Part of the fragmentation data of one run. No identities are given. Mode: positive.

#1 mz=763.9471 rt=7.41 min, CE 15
84.0811 = 34, 85.0854 = 34,
86.0956 = 40, 112.0851 = 42,
120.0811 = 80, 129.1011 = 48,
170.9590 = 44, 519.1396 = 38,
594.6511 = 33, 603.4227 = 34,
660.6017 = 36, 678.6799 = 34,
684.3809 = 32, 694.6825 = 75,
697.2368 = 100, 710.3989 = 32,
715.2360 = 53, 725.3307 = 43,
733.6570 = 35, 735.3826 = 53,
737.8276 = 91, 742.4211 = 55,
749.7906 = 50, 751.4014 = 49,
754.1681 = 52, 757.1681 = 56,
757.5565 = 47, 758.2501 = 37

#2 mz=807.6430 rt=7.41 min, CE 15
120.0797 = 66, 129.1011 = 53,
136.0750 = 42, 212.9585 = 34,
527.2776 = 35, 633.5885 = 42,
700.1524 = 45, 714.2699 = 49,
715.0934 = 42, 716.2257 = 58,
717.0141 = 44, 717.6631 = 40,
729.0851 = 40, 732.1516 = 53,
736.2017 = 34, 738.2968 = 79,
748.8738 = 67, 749.7924 = 99,
752.1768 = 51, 767.5187 = 50,
770.6377 = 67, 771.8665 = 66,
779.4043 = 57, 781.5653 = 38,
787.0233 = 41, 792.9372 = 100,
793.4189 = 47, 804.1508 = 35

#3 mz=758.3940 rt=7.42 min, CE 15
70.0644 = 50, 110.0705 = 30,
120.0809 = 74, 129.1018 = 61,
407.2664 = 29, 539.7058 = 39,
544.2954 = 28, 615.3029 = 40,
663.6515 = 28, 681.4837 = 100,
684.4537 = 34, 691.5410 = 30,
697.1270 = 31, 697.3704 = 30,
701.7219 = 46, 702.1625 = 62,
713.0411 = 43, 716.4168 = 50,
720.6237 = 29, 722.9880 = 51,
737.2814 = 38, 737.4849 = 52,
745.6042 = 29, 748.2295 = 33,
751.0237 = 41, 754.1240 = 48,
756.2786 = 31, 758.4017 = 33

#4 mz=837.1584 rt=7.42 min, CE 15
110.0719 = 38, 129.1020 = 91,
537.6265 = 77, 573.2981 = 45,
687.2487 = 43, 732.3965 = 59,
735.6217 = 83, 742.5035 = 78,
747.2972 = 61, 774.1088 = 40,
778.9872 = 44, 782.8532 = 51,
785.5707 = 53, 788.2372 = 100,
788.8229 = 45, 792.2253 = 38,
799.6453 = 58, 801.8896 = 99,
807.9026 = 37, 813.8241 = 47,
817.0822 = 41, 819.5881 = 53,
822.1221 = 59, 822.6549 = 65,
832.4457 = 46, 833.3392 = 41,
835.0394 = 82, 837.1677 = 39

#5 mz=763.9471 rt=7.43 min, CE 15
120.0798 = 24, 129.0992 = 25,
129.1039 = 23, 476.2377 = 14,
506.6831 = 15, 514.4462 = 25,
538.9952 = 15, 555.7321 = 15,
611.8517 = 31, 623.8705 = 19,
669.0248 = 22, 669.3300 = 18,
688.0679 = 15, 689.9674 = 17,
695.6994 = 23, 697.3747 = 22,
699.7206 = 15, 726.3181 = 33,
727.4835 = 36, 735.4756 = 17,
740.3738 = 20, 741.9058 = 34,
748.8984 = 17, 750.1636 = 17,
750.5367 = 16, 756.6526 = 21,
760.7223 = 100, 760.8946 = 18

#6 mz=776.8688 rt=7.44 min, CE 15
58.9780 = 42, 144.1252 = 55,
371.2322 = 42, 619.9197 = 48,
646.0888 = 74, 661.3700 = 62,
667.8946 = 56, 702.6410 = 41,
703.6049 = 55, 708.6557 = 42,
714.2166 = 76, 721.6658 = 94,
729.8151 = 44, 730.0354 = 43,
740.6975 = 53, 746.2961 = 59,
748.4029 = 50, 750.1580 = 42,
753.2659 = 55, 754.0110 = 54,
756.7806 = 69, 757.8569 = 43,
760.5677 = 77, 761.5449 = 59,
765.7338 = 100, 771.5624 = 82,
774.3398 = 93, 774.7269 = 52

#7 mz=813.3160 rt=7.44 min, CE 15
86.0966 = 73, 133.1334 = 46,
342.3223 = 70, 629.3617 = 60,
657.6487 = 67, 658.6050 = 52,
697.8921 = 68, 709.0328 = 66,
727.1531 = 83, 763.8378 = 74,
765.1027 = 65, 771.1680 = 74,
771.9818 = 72, 772.0657 = 47,
779.6645 = 51, 784.6959 = 62,
785.1300 = 66, 786.8086 = 84,
797.0106 = 54, 797.0482 = 97,
803.4510 = 51, 805.6861 = 87,
806.8653 = 84, 810.0223 = 55,
810.3074 = 68, 811.2918 = 52,
811.4867 = 55, 811.7193 = 100

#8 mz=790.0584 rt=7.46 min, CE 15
84.0830 = 40, 110.0699 = 48,
120.0818 = 44, 129.1025 = 94,
319.2663 = 46, 323.8949 = 50,
430.2799 = 45, 623.3524 = 41,
638.1337 = 40, 642.2038 = 67,
651.4307 = 52, 660.3304 = 76,
663.6637 = 72, 681.3294 = 40,
697.5886 = 39, 708.8298 = 45,
740.4484 = 82, 746.2698 = 100,
752.5521 = 43, 753.4695 = 66,
765.2300 = 51, 770.2925 = 71,
773.1626 = 41, 775.8940 = 48,
778.5179 = 41, 781.9729 = 68,
786.8339 = 39, 790.0604 = 47

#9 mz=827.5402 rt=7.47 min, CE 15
72.0815 = 41, 136.0739 = 41,
457.7007 = 40, 577.1006 = 44,
622.0006 = 67, 643.9440 = 69,
661.0682 = 49, 699.4800 = 49,
708.9315 = 50, 710.3589 = 39,
713.2532 = 47, 722.0601 = 51,
731.1235 = 41, 749.7488 = 44,
783.3731 = 53, 786.5983 = 79,
788.7103 = 58, 795.9634 = 42,
796.3028 = 59, 805.1436 = 39,
807.6971 = 61, 809.1888 = 45,
815.4144 = 61, 817.6317 = 51,
821.1999 = 54, 824.1076 = 63,
825.8926 = 50, 827.5300 = 100

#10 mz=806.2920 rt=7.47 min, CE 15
84.0806 = 75, 86.0946 = 52,
120.0793 = 45, 539.5685 = 80,
719.7535 = 40, 728.6425 = 55,
729.6339 = 40, 731.1542 = 51,
737.5825 = 43, 738.3797 = 47,
750.6575 = 40, 753.7974 = 42,
756.3865 = 82, 758.4875 = 46,
762.4229 = 50, 763.5700 = 71,
775.1086 = 82, 776.2870 = 44,
791.0451 = 46, 791.9280 = 60,
792.0562 = 90, 792.5796 = 44,
793.2582 = 64, 793.7635 = 100,
794.4350 = 76, 799.6550 = 46,
802.4532 = 87, 803.9328 = 52

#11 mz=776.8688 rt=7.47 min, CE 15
84.0801 = 25, 110.0719 = 25,
120.0816 = 31, 129.1032 = 39,
136.0773 = 25, 522.0669 = 24,
615.5721 = 34, 617.2991 = 51,
618.3055 = 24, 648.9954 = 23,
653.8674 = 24, 696.9548 = 25,
704.9697 = 33, 708.1371 = 41,
712.0099 = 33, 724.7523 = 42,
734.5793 = 100, 735.5792 = 28,
743.1740 = 72, 745.3907 = 26,
746.4166 = 24, 749.3418 = 33,
751.3949 = 26, 754.6602 = 28,
767.7161 = 49, 768.8125 = 34,
773.2493 = 23, 774.4004 = 39

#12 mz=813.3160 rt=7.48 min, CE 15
70.0644 = 37, 86.0967 = 58,
120.0808 = 62, 129.1031 = 46,
545.2961 = 85, 590.3319 = 62,
637.0161 = 37, 651.8804 = 55,
672.7724 = 37, 673.8535 = 57,
685.4144 = 40, 690.0472 = 45,
692.7540 = 61, 716.1030 = 50,
720.8551 = 64, 731.1841 = 37,
743.8821 = 49, 750.7843 = 53,
775.1609 = 50, 779.0869 = 64,
779.4386 = 44, 781.0909 = 51,
785.5435 = 42, 791.4133 = 41,
801.0040 = 100, 811.0987 = 76,
811.7897 = 37, 813.3256 = 58

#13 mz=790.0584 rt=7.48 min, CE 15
72.0815 = 54, 84.0803 = 60,
129.0999 = 41, 173.0919 = 39,
582.2227 = 88, 652.3609 = 33,
661.7228 = 33, 692.4017 = 39,
712.5381 = 31, 716.6277 = 39,
717.9302 = 32, 718.1271 = 31,
718.2552 = 43, 725.5486 = 31,
734.1869 = 41, 746.6906 = 41,
753.4133 = 44, 757.0698 = 32,
758.1979 = 33, 761.8173 = 53,
769.2416 = 100, 770.1490 = 31,
771.3708 = 35, 776.1809 = 36,
776.3901 = 34, 779.3499 = 63,
786.6676 = 32, 788.4761 = 33

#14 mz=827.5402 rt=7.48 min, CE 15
120.0798 = 38, 136.0735 = 39,
583.4044 = 55, 639.8821 = 37,
691.9894 = 41, 706.8559 = 70,
737.0801 = 40, 752.1808 = 48,
757.6431 = 46, 761.8860 = 100,
783.3288 = 58, 783.9053 = 54,
787.7791 = 40, 791.7529 = 52,
792.3846 = 46, 794.4023 = 42,
801.0498 = 43, 803.1786 = 64,
809.4686 = 71, 816.4418 = 77,
817.8057 = 62, 818.6852 = 62,
820.7315 = 58, 821.4136 = 69,
822.7740 = 84, 823.8380 = 43,
825.2555 = 68, 825.9486 = 48

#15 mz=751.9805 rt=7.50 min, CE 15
84.0810 = 49, 86.0965 = 79,
109.1021 = 43, 120.0819 = 41,
129.1012 = 79, 234.8080 = 44,
573.8957 = 40, 626.6038 = 40,
643.3674 = 49, 669.7210 = 100,
673.8383 = 62, 682.8608 = 81,
686.2963 = 55, 710.3046 = 55,
711.0182 = 43, 713.2125 = 47,
717.4314 = 43, 717.9330 = 41,
721.2113 = 43, 728.0948 = 43,
737.3702 = 53, 739.4334 = 56,
743.4986 = 71, 745.0220 = 71,
748.2294 = 39, 750.0540 = 94,
750.1329 = 50, 751.9706 = 81

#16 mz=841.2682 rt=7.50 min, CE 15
84.0806 = 47, 120.0798 = 52,
129.1017 = 93, 136.0753 = 42,
631.4046 = 53, 699.0557 = 42,
717.4316 = 49, 717.9224 = 58,
753.2344 = 42, 783.7401 = 58,
815.2405 = 100, 817.6313 = 57,
818.3544 = 40, 823.0756 = 48,
823.3383 = 36, 825.2711 = 43,
825.4251 = 41, 827.8286 = 77,
828.0689 = 52, 830.0495 = 59,
830.5597 = 38, 833.4663 = 37,
834.4758 = 59, 835.8021 = 47,
836.4280 = 93, 837.8948 = 51,
839.5471 = 46, 839.7243 = 66

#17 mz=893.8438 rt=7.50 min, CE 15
84.0815 = 28, 129.1022 = 41,
807.6616 = 31, 817.1852 = 37,
824.4968 = 38, 855.5184 = 28,
863.2512 = 40, 865.4105 = 27,
868.8489 = 40, 870.5865 = 48,
877.2870 = 34, 880.5007 = 43,
883.1426 = 69, 886.8082 = 46,
887.0014 = 31, 887.4905 = 31,
888.6802 = 29, 889.6213 = 28,
891.1885 = 28, 891.4489 = 74,
891.7756 = 70, 891.8375 = 28,
892.0975 = 37, 892.2588 = 59,
893.8535 = 100

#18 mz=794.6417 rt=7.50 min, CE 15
84.0446 = 55, 84.0808 = 65,
86.0961 = 76, 110.0715 = 51,
120.0791 = 57, 120.0829 = 49,
129.1032 = 98, 558.2899 = 70,
631.4043 = 43, 663.3665 = 43,
703.0165 = 44, 717.4304 = 84,
717.9273 = 82, 751.6747 = 44,
758.5871 = 47, 766.5701 = 42,
767.6437 = 57, 773.9673 = 79,
774.8374 = 51, 778.9642 = 64,
782.9406 = 52, 786.2713 = 64,
787.0600 = 61, 789.5217 = 70,
792.7050 = 100, 792.7213 = 61,
792.8594 = 52, 794.6301 = 64

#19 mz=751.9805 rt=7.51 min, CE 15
84.0811 = 96, 86.0960 = 82,
110.0719 = 37, 120.0812 = 81,
129.1020 = 96, 550.0004 = 57,
565.8631 = 39, 570.3079 = 39,
635.8547 = 45, 639.3423 = 40,
650.3408 = 49, 660.0325 = 44,
666.0447 = 38, 683.0400 = 57,
689.6887 = 42, 690.0867 = 40,
699.0523 = 50, 699.3950 = 50,
699.6093 = 51, 703.7085 = 38,
710.1052 = 44, 717.4246 = 99,
717.9290 = 53, 722.9373 = 39,
741.1242 = 100, 742.2415 = 46,
747.4490 = 46, 747.6029 = 45

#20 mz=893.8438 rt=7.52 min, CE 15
84.0802 = 77, 129.1030 = 97,
717.4339 = 50, 717.9271 = 51,
773.9643 = 49, 773.9780 = 52,
824.9951 = 70, 852.6590 = 47,
860.4853 = 51, 865.3999 = 94,
870.8040 = 73, 880.9866 = 49,
881.9597 = 57, 882.7699 = 67,
885.6838 = 58, 888.4974 = 91,
889.8917 = 49, 890.3080 = 51,
891.5406 = 52, 891.5923 = 62,
891.6564 = 83, 891.9255 = 59,
893.8368 = 100, 893.8568 = 55

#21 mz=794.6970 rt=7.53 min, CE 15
60.0701 = 50, 84.0811 = 54,
86.0959 = 48, 120.0808 = 100,
129.1030 = 99, 514.0992 = 72,
703.4754 = 56, 717.4291 = 71,
717.9297 = 78, 719.9973 = 83,
728.8608 = 75, 733.0287 = 52,
752.9664 = 66, 758.9943 = 89,
770.2732 = 65, 778.4808 = 59,
782.0460 = 73, 783.4471 = 64,
783.9411 = 73, 784.5860 = 59,
788.0635 = 52, 789.1177 = 46,
789.5021 = 50, 790.9294 = 63,
791.4656 = 73, 791.5176 = 52,
791.8162 = 79, 792.1577 = 80

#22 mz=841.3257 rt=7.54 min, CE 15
84.0806 = 86, 86.0969 = 52,
129.1015 = 100, 187.1450 = 35,
342.1271 = 45, 628.0271 = 44,
693.3856 = 44, 693.7219 = 58,
717.4286 = 66, 805.1527 = 39,
809.9691 = 43, 815.0178 = 58,
821.0637 = 81, 824.4922 = 56,
824.9921 = 67, 825.4924 = 37,
826.4610 = 44, 829.7829 = 41,
830.6730 = 42, 831.4479 = 40,
834.9485 = 52, 837.1370 = 40,
838.0828 = 56, 838.4453 = 90,
838.4644 = 47, 838.6947 = 99,
839.2531 = 52, 839.6761 = 40

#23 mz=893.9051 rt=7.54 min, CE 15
84.0805 = 44, 86.0960 = 60,
129.1021 = 89, 717.4190 = 57,
717.4332 = 44, 717.9314 = 43,
824.4950 = 52, 847.0978 = 61,
863.9789 = 85, 874.5894 = 46,
878.4019 = 46, 879.0043 = 73,
879.1246 = 79, 887.1933 = 44,
889.6428 = 43, 890.0112 = 89,
891.4623 = 44, 891.5895 = 61,
891.7787 = 64, 892.0159 = 43,
892.1374 = 60, 893.8981 = 100

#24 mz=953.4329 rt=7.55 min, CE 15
86.0960 = 20, 167.1336 = 22,
717.9354 = 29, 824.9964 = 30,
825.4993 = 20, 907.3033 = 20,
908.7423 = 44, 923.0591 = 39,
939.5739 = 22, 941.0536 = 25,
941.8444 = 30, 942.3487 = 28,
947.4762 = 30, 949.3320 = 22,
949.5851 = 58, 949.8463 = 22,
950.0210 = 22, 950.0820 = 21,
950.1320 = 24, 950.7825 = 23,
950.9648 = 26, 951.1736 = 20,
951.8964 = 23, 953.4308 = 100

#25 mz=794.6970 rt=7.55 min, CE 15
84.0440 = 53, 84.0807 = 67,
101.0702 = 33, 110.0697 = 32,
120.0812 = 91, 129.1019 = 100,
574.8633 = 62, 631.4013 = 33,
631.9079 = 37, 665.7055 = 39,
717.4250 = 86, 717.9303 = 53,
718.4330 = 35, 736.5912 = 55,
759.3152 = 39, 759.8594 = 70,
762.6765 = 33, 768.0034 = 36,
771.0353 = 49, 773.5675 = 77,
773.9726 = 59, 776.9166 = 47,
777.0087 = 33, 783.8550 = 62,
784.0857 = 43, 787.4192 = 36,
791.2620 = 46, 791.9113 = 44

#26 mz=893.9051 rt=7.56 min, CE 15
84.0805 = 65, 120.0800 = 51,
129.1017 = 80, 717.9302 = 75,
767.5829 = 56, 767.8581 = 48,
773.9725 = 55, 824.4920 = 68,
824.9995 = 52, 869.5940 = 47,
870.5869 = 52, 873.7154 = 57,
880.6971 = 51, 883.2232 = 61,
883.2772 = 100, 889.5056 = 50,
889.6744 = 82, 889.9279 = 48,
890.5247 = 60, 890.8748 = 72,
891.0391 = 66, 891.1558 = 69,
891.7199 = 46, 891.8433 = 76,
892.0951 = 46, 893.9071 = 91

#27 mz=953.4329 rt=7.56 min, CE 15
129.1023 = 26, 717.4250 = 22,
725.0689 = 28, 824.4918 = 23,
824.9902 = 22, 825.4922 = 23,
913.0979 = 24, 923.9040 = 24,
929.1093 = 24, 930.5474 = 32,
942.8135 = 23, 943.2338 = 24,
948.6208 = 23, 949.4001 = 22,
949.4963 = 29, 950.6970 = 22,
951.2909 = 30, 951.3361 = 27,
951.4363 = 25, 953.4289 = 100

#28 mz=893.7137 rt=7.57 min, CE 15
86.0970 = 48, 129.1012 = 67,
717.4290 = 74, 717.9337 = 49,
749.2159 = 70, 753.1816 = 57,
754.4178 = 46, 758.3671 = 60,
786.4667 = 75, 799.0680 = 62,
801.7070 = 47, 809.1871 = 47,
824.4951 = 51, 824.9954 = 72,
845.7256 = 67, 850.1867 = 84,
852.4706 = 52, 860.5496 = 50,
874.1595 = 86, 875.5557 = 50,
875.5836 = 62, 888.8296 = 49,
888.9299 = 100, 890.5203 = 51,
891.5316 = 46, 891.8262 = 57

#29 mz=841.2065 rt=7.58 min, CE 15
84.0805 = 33, 86.0968 = 40,
120.0805 = 45, 121.9190 = 29,
129.1019 = 100, 645.6494 = 33,
717.9328 = 48, 746.2376 = 48,
773.9651 = 30, 788.3823 = 51,
794.9435 = 36, 797.5162 = 33,
797.6661 = 40, 803.0148 = 29,
803.6359 = 52, 814.6500 = 31,
822.1843 = 61, 824.4951 = 32,
825.0131 = 29, 829.0673 = 75,
830.0574 = 41, 830.3779 = 40,
831.8519 = 31, 833.1346 = 31,
837.3113 = 32, 837.8546 = 30,
838.0295 = 35, 838.4334 = 31

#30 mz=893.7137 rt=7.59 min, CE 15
84.0809 = 55, 86.0966 = 74,
120.0811 = 48, 129.1023 = 74,
699.3861 = 43, 717.4261 = 52,
717.9292 = 49, 787.4258 = 44,
824.4907 = 73, 825.1138 = 41,
868.3581 = 59, 878.0417 = 46,
881.3574 = 47, 886.2300 = 44,
888.7965 = 41, 890.1303 = 64,
890.3698 = 43, 891.0293 = 70,
891.1521 = 60, 891.1650 = 73,
891.5548 = 67, 893.7162 = 100

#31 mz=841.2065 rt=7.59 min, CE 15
84.0809 = 50, 86.0967 = 37,
110.0709 = 34, 120.0801 = 50,
129.1016 = 54, 136.0751 = 52,
657.5926 = 48, 699.3909 = 40,
717.4275 = 100, 717.9248 = 56,
733.2193 = 34, 796.6016 = 48,
823.9262 = 35, 824.4886 = 46,
824.9981 = 34, 827.1970 = 43,
827.5443 = 41, 827.5582 = 35,
834.8683 = 43, 835.6373 = 41,
836.6682 = 41, 837.6821 = 46,
838.9292 = 70, 839.2759 = 47,
839.3328 = 37, 839.4478 = 51,
839.6556 = 48, 839.6738 = 33

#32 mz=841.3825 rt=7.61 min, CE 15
84.0815 = 68, 86.0964 = 54,
120.0817 = 54, 129.1017 = 62,
136.0746 = 41, 390.8121 = 76,
702.8998 = 45, 704.0114 = 59,
717.4241 = 65, 743.8370 = 44,
747.4028 = 52, 762.0565 = 63,
765.7229 = 49, 773.9725 = 43,
777.8163 = 52, 789.0634 = 76,
795.9326 = 56, 796.6529 = 52,
807.2995 = 48, 820.2612 = 100,
824.4918 = 54, 824.9940 = 41,
829.1318 = 41, 831.1134 = 48,
834.9377 = 42, 836.4665 = 68,
838.7878 = 44, 839.5750 = 44

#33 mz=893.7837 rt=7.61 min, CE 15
120.0799 = 52, 129.1008 = 51,
717.4240 = 37, 717.9261 = 32,
824.4835 = 48, 824.5003 = 39,
825.4883 = 36, 838.3160 = 34,
841.0873 = 62, 861.8612 = 36,
876.5869 = 41, 880.0921 = 40,
882.0258 = 43, 883.2170 = 46,
885.3483 = 33, 888.1180 = 32,
891.4659 = 33, 891.6427 = 36,
891.7168 = 41, 891.7510 = 34,
891.9113 = 40, 891.9653 = 36,
893.7757 = 100

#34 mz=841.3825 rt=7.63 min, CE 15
84.0806 = 45, 86.0961 = 53,
120.0804 = 28, 129.1026 = 68,
631.4034 = 29, 717.4245 = 54,
717.9292 = 37, 720.5488 = 30,
786.5504 = 25, 791.1490 = 28,
808.5487 = 26, 817.6573 = 27,
818.7195 = 27, 824.4911 = 46,
825.1344 = 53, 826.1880 = 29,
826.2863 = 28, 827.1614 = 25,
829.5662 = 27, 829.6846 = 30,
831.3116 = 27, 831.4314 = 31,
832.0281 = 39, 838.4466 = 29,
839.1560 = 31, 839.2847 = 30,
839.3745 = 35, 841.3823 = 100

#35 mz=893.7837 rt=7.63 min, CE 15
84.0809 = 47, 120.0813 = 36,
129.1027 = 67, 574.8665 = 32,
699.3897 = 33, 717.4297 = 38,
717.9294 = 34, 774.4655 = 32,
809.7544 = 30, 814.2140 = 35,
815.4435 = 44, 824.4838 = 30,
835.6707 = 33, 857.6979 = 51,
878.1290 = 38, 879.9756 = 39,
882.9711 = 40, 884.0624 = 61,
885.2114 = 37, 886.0747 = 31,
888.3751 = 32, 889.5447 = 37,
890.5111 = 30, 891.0190 = 67,
891.7124 = 100, 891.8213 = 51,
893.7767 = 34

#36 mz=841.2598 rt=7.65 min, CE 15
84.0805 = 54, 86.0969 = 46,
120.0813 = 52, 129.1021 = 79,
693.1452 = 51, 717.4312 = 72,
744.0360 = 50, 750.7490 = 45,
785.2809 = 61, 789.8922 = 44,
794.9758 = 47, 796.1241 = 43,
797.5896 = 47, 809.2760 = 50,
818.8875 = 55, 824.8654 = 100,
826.4236 = 80, 829.8483 = 45,
829.9709 = 46, 831.1075 = 52,
832.8972 = 44, 833.6951 = 45,
834.5004 = 45, 835.0103 = 49,
835.6644 = 71, 836.3430 = 58,
838.6750 = 64, 839.4753 = 51

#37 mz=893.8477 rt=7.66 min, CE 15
84.0803 = 35, 120.0805 = 38,
129.1022 = 54, 136.0749 = 24,
717.4237 = 26, 820.1954 = 35,
859.4249 = 30, 862.5585 = 36,
864.3530 = 25, 864.6928 = 42,
866.3292 = 24, 869.6583 = 31,
869.7232 = 43, 870.7931 = 26,
870.9055 = 24, 871.4644 = 30,
882.1291 = 32, 882.2791 = 24,
885.4559 = 40, 887.0980 = 23,
887.8561 = 28, 889.5882 = 32,
890.0175 = 57, 891.7711 = 23,
891.7872 = 91, 891.9014 = 26,
892.3241 = 32, 893.8395 = 100

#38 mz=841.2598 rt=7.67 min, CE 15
70.0660 = 34, 84.0804 = 58,
86.0968 = 62, 120.0808 = 74,
129.1024 = 100, 136.0767 = 37,
146.0625 = 34, 714.8747 = 36,
717.8875 = 83, 718.4301 = 47,
773.9716 = 36, 780.2002 = 41,
795.6738 = 39, 808.4827 = 39,
809.2079 = 34, 811.2194 = 41,
822.0453 = 37, 822.8431 = 46,
824.4965 = 37, 825.8230 = 37,
830.1559 = 62, 833.0827 = 66,
833.7131 = 45, 834.2369 = 70,
837.3580 = 36, 838.4326 = 34,
838.7054 = 41, 839.5049 = 51

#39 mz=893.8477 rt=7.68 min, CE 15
84.0812 = 41, 110.0712 = 38,
120.0805 = 44, 129.1015 = 67,
136.0761 = 36, 768.9483 = 41,
804.8984 = 68, 811.3494 = 41,
839.7229 = 68, 852.6494 = 93,
858.2766 = 39, 859.3565 = 64,
862.1613 = 37, 866.9664 = 36,
867.7075 = 43, 871.1866 = 42,
873.8552 = 52, 877.0826 = 65,
888.3944 = 35, 888.8380 = 45,
890.0599 = 36, 890.7464 = 74,
890.7643 = 40, 890.8789 = 36,
891.1555 = 86, 893.8430 = 100,
893.8600 = 91

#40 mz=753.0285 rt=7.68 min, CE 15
70.0651 = 40, 84.0806 = 78,
86.0956 = 48, 86.0989 = 36,
110.0701 = 49, 120.0798 = 60,
129.1008 = 100, 136.0755 = 91,
550.3282 = 51, 550.6680 = 42,
600.7935 = 52, 603.0117 = 39,
641.2146 = 39, 644.1326 = 37,
692.6378 = 59, 694.0960 = 58,
699.3940 = 43, 713.0926 = 43,
717.9371 = 42, 726.1043 = 43,
729.6223 = 81, 731.3777 = 42,
744.5034 = 89, 746.1364 = 38,
746.1744 = 44, 748.2792 = 56,
749.9374 = 39, 750.6364 = 60

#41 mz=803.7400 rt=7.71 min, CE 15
53.8988 = 50, 61.9738 = 53,
68.8784 = 44, 84.0808 = 50,
86.0958 = 54, 94.0925 = 65,
95.8583 = 47, 136.0758 = 59,
229.9466 = 57, 697.0397 = 44,
715.1309 = 52, 739.3130 = 56,
744.0546 = 50, 746.0948 = 39,
753.0800 = 39, 768.2449 = 100,
770.1664 = 61, 770.3372 = 59,
778.8463 = 62, 781.2777 = 42,
784.6400 = 41, 787.8973 = 54,
788.7580 = 57, 791.5807 = 58,
795.0036 = 82, 798.4448 = 45,
798.8707 = 100, 800.5063 = 57

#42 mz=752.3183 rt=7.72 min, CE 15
70.0643 = 51, 84.0444 = 58,
84.0810 = 100, 86.0962 = 68,
110.0708 = 50, 120.0805 = 88,
129.1021 = 81, 136.0752 = 53,
521.2848 = 39, 615.6408 = 59,
626.3301 = 50, 660.4618 = 40,
701.4901 = 41, 715.6744 = 63,
717.9308 = 46, 719.9382 = 34,
726.5441 = 43, 727.9520 = 63,
729.4035 = 81, 742.0637 = 59,
744.3069 = 43, 744.5865 = 49,
744.9274 = 42, 746.9268 = 61,
748.7043 = 41, 749.0789 = 44,
749.7285 = 38, 750.4370 = 43

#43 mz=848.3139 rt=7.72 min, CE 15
82.9220 = 41, 84.0808 = 67,
86.0960 = 43, 110.0715 = 53,
120.0803 = 73, 129.1019 = 63,
136.0744 = 100, 696.2216 = 38,
733.2934 = 49, 752.9180 = 52,
759.9301 = 43, 765.1591 = 53,
767.6074 = 40, 773.5253 = 41,
794.1395 = 38, 795.9648 = 41,
796.1542 = 46, 801.5090 = 38,
803.1449 = 44, 811.2568 = 60,
811.4468 = 37, 818.8545 = 70,
825.7935 = 38, 837.4051 = 52,
837.9078 = 69, 844.6168 = 41,
846.6230 = 48, 846.7051 = 53

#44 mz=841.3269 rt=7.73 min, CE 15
84.0807 = 57, 86.0973 = 98,
110.0711 = 47, 120.0804 = 100,
129.1019 = 84, 136.0756 = 66,
159.0907 = 46, 630.6199 = 64,
748.6602 = 51, 755.8955 = 47,
777.3882 = 34, 779.4813 = 43,
792.1367 = 35, 796.2166 = 37,
806.9649 = 51, 813.0714 = 44,
824.9766 = 38, 829.1359 = 47,
831.2044 = 50, 832.2968 = 33,
833.7186 = 53, 834.4995 = 81,
835.1704 = 67, 838.9293 = 61,
839.1266 = 48, 839.2502 = 63,
839.6804 = 55, 839.8176 = 33

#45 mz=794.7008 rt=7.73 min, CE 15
70.0650 = 49, 84.0816 = 41,
86.0958 = 64, 120.0804 = 100,
129.1018 = 82, 136.0765 = 70,
284.9160 = 58, 649.3354 = 48,
659.6823 = 65, 680.2877 = 38,
698.5121 = 44, 699.3849 = 38,
717.9164 = 36, 739.6201 = 37,
741.6024 = 36, 752.4562 = 40,
755.3083 = 34, 766.8068 = 38,
773.3481 = 40, 773.4521 = 49,
774.4725 = 38, 782.8346 = 34,
784.4732 = 48, 784.8911 = 43,
790.5646 = 43, 791.8534 = 35,
792.4720 = 37, 793.1691 = 34

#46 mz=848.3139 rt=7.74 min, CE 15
70.0651 = 59, 84.0800 = 47,
86.0954 = 48, 110.0713 = 47,
120.0807 = 88, 129.1017 = 76,
136.0751 = 66, 670.5038 = 55,
710.0584 = 78, 738.9738 = 100,
777.7374 = 43, 795.0078 = 52,
802.9882 = 44, 817.1042 = 76,
818.1110 = 52, 820.9613 = 48,
822.4088 = 100, 824.2355 = 44,
825.5726 = 81, 826.2134 = 59,
827.9182 = 47, 834.9877 = 54,
835.0848 = 73, 837.9268 = 50,
838.8024 = 59, 840.1392 = 58,
841.3077 = 44, 841.6702 = 44

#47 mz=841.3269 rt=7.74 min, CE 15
70.0649 = 37, 84.0803 = 42,
120.0805 = 73, 129.1018 = 79,
136.0770 = 46, 490.5227 = 34,
686.5487 = 39, 718.5518 = 31,
734.3766 = 37, 739.1475 = 56,
748.5299 = 41, 752.6854 = 54,
763.8167 = 31, 773.5228 = 46,
780.6475 = 39, 789.9820 = 35,
796.4078 = 100, 798.7275 = 32,
802.9205 = 41, 807.7650 = 45,
812.3068 = 63, 812.8926 = 44,
829.5643 = 56, 830.3900 = 40,
830.4340 = 32, 838.2145 = 58,
839.0231 = 38, 839.4931 = 40

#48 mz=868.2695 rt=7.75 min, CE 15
71.0077 = 46, 76.0921 = 63,
77.0328 = 60, 79.9292 = 61,
82.9105 = 50, 112.1323 = 79,
653.2388 = 67, 706.7666 = 50,
716.1693 = 50, 741.2515 = 48,
752.9119 = 73, 763.6517 = 45,
788.7902 = 61, 794.6491 = 92,
800.4183 = 63, 803.1263 = 58,
809.1954 = 79, 814.0706 = 59,
824.6282 = 70, 831.6469 = 68,
839.8920 = 48, 841.7670 = 63,
843.2703 = 94, 847.3787 = 71,
847.6116 = 49, 848.8171 = 100,
852.6552 = 48, 858.5695 = 61

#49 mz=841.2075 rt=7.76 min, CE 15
84.0811 = 100, 86.0965 = 93,
129.1024 = 65, 136.0745 = 89,
700.5245 = 68, 714.0232 = 46,
742.7613 = 52, 760.2659 = 54,
770.1467 = 44, 777.7226 = 44,
782.4193 = 72, 789.2628 = 47,
800.1954 = 46, 805.6244 = 45,
807.1043 = 56, 815.3105 = 52,
820.7018 = 100, 820.7779 = 49,
824.4807 = 55, 824.8134 = 75,
826.1625 = 52, 830.4153 = 72,
831.4167 = 45, 833.6591 = 48,
838.2559 = 55, 838.5944 = 50,
838.6253 = 55, 839.5577 = 89

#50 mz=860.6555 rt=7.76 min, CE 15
72.0799 = 44, 84.0810 = 77,
86.0960 = 63, 120.0806 = 69,
129.1020 = 90, 136.0749 = 94,
647.7078 = 88, 715.6804 = 66,
743.0697 = 44, 746.2082 = 48,
764.7952 = 52, 767.6553 = 64,
795.9394 = 75, 800.4199 = 65,
807.5177 = 52, 815.7672 = 72,
816.3593 = 52, 826.3179 = 66,
831.1022 = 71, 831.9008 = 52,
832.0633 = 44, 832.2885 = 55,
834.2284 = 48, 846.7438 = 49,
847.8549 = 43, 851.5098 = 52,
851.9937 = 81, 858.9534 = 100

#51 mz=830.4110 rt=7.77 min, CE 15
86.0962 = 42, 120.0810 = 52,
129.1015 = 67, 136.0764 = 77,
511.2905 = 44, 591.0924 = 39,
685.0290 = 55, 730.4375 = 41,
776.6074 = 48, 785.7460 = 70,
786.3002 = 67, 786.4348 = 56,
793.9166 = 47, 799.3004 = 60,
802.4092 = 41, 804.1191 = 44,
808.2415 = 39, 810.3380 = 46,
812.3226 = 37, 818.3467 = 100,
822.3455 = 66, 825.3751 = 66,
825.4199 = 56, 826.3265 = 43,
827.8409 = 36, 828.1746 = 36,
828.6659 = 58, 830.3992 = 40

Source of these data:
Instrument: Waters SYNAPT G2-S
